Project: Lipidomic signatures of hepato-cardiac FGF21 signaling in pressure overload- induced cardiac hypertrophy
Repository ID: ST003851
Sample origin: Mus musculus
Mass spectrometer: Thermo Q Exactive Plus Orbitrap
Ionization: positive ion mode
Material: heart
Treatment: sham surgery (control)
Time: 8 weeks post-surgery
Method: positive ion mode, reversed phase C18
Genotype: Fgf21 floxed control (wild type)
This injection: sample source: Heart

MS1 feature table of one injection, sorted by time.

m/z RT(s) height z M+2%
256.1657 943 7.0e5 - -
208.1698 944 7.7e5 - -
193.0974 944 7.1e5 - -
283.2016 950 8.8e5 - -
216.1345 953 7.5e5 - -
252.1788 955 8.8e5 - -
163.0868 955 8.3e5 - -
269.1761 955 7.9e5 - -
396.3321 955 7.6e5 - -
152.1265 955 7.2e5 - -
280.2211 955 7.2e5 - -
321.2536 957 8.2e5 - -
187.1232 959 7.8e5 - -
178.0865 959 6.7e5 - -
155.1545 964 7.5e5 - -
197.2015 964 7.3e5 - -
268.2382 964 7.2e5 - -
157.1700 969 1.0e6 - -
255.1815 969 7.4e5 - -
280.2382 971 7.4e5 - -
163.1079 971 6.7e5 - -
159.1129 971 6.3e5 - -
163.0868 980 7.7e5 - -
224.1868 980 5.9e5 - -
183.1573 982 6.4e5 - -
297.2286 982 5.8e5 - -
211.1555 984 6.7e5 - -
293.2455 984 6.4e5 - -
242.1499 991 6.4e5 - -
152.1436 992 7.5e5 - -
291.2371 992 6.4e5 - -
348.2950 992 6.1e5 - -
236.1397 994 6.4e5 - -
310.2125 996 6.5e5 - -
272.1757 996 6.4e5 - -
163.1079 996 6.1e5 - -
168.1215 998 7.1e5 - -
152.1265 1000 6.7e5 - -
270.1813 1003 6.8e5 - -
308.1968 1003 6.8e5 - -
197.1844 1005 7.0e5 - -
263.1392 1005 6.1e5 - -
155.1545 1008 7.8e5 - -
321.2537 1012 6.8e5 - -
157.0973 1012 6.6e5 - -
211.1555 1012 6.5e5 - -
333.2837 1012 6.5e5 - -
262.2027 1014 7.7e5 - -
160.0970 1014 7.6e5 - -
193.1612 1014 7.5e5 - -
284.2525 1014 7.5e5 - -
242.1499 1014 7.1e5 - -
280.2383 1014 6.4e5 - -
183.1573 1014 6.4e5 - -
279.1816 1016 7.0e5 - -
158.1370 1016 6.9e5 - -
159.1130 1016 6.7e5 - -
308.1968 1017 8.0e5 - -
268.2383 1019 6.3e5 - -
257.1496 1021 7.7e5 - -
396.3322 1021 7.5e5 - -
305.2449 1021 6.7e5 - -
209.1762 1023 7.6e5 - -
295.2492 1023 7.0e5 - -
155.1545 1023 6.8e5 - -
248.1870 1024 5.9e5 - -
293.2456 1024 5.8e5 - -
338.3417 1026 6.1e5 - -
178.1076 1028 9.9e5 - -
296.2444 1028 6.5e5 - -
283.2016 1030 1.0e6 - -
280.2382 1030 6.0e5 - -
238.1994 1032 7.4e5 - -
263.1391 1032 6.8e5 - -
193.0974 1035 8.6e5 - -
223.1554 1035 8.1e5 - -
270.1965 1035 7.3e5 - -
222.1495 1039 1.1e6 - -
313.2121 1039 6.4e5 - -
189.1317 1042 7.4e5 - -
202.1803 1042 6.9e5 - -
310.2125 1044 7.7e5 - -
293.1859 1046 1.0e6 - -
202.1077 1046 6.8e5 - -
171.1575 1047 6.6e5 - -
236.2121 1049 7.7e5 - -
209.1762 1049 7.7e5 - -
280.2382 1053 6.8e5 - -
224.1837 1056 9.6e5 - -
168.1215 1056 7.4e5 - -
152.1435 1056 7.0e5 - -
157.0973 1056 6.7e5 - -
285.3344 1058 7.7e5 - -
183.1573 1058 7.2e5 - -
237.1235 1060 1.0e6 - -
236.1949 1060 7.7e5 - -
157.1700 1060 7.3e5 - -
299.1964 1060 7.2e5 - -
151.1120 1060 6.5e5 - -
924.6480 1060 5.8e5 - -
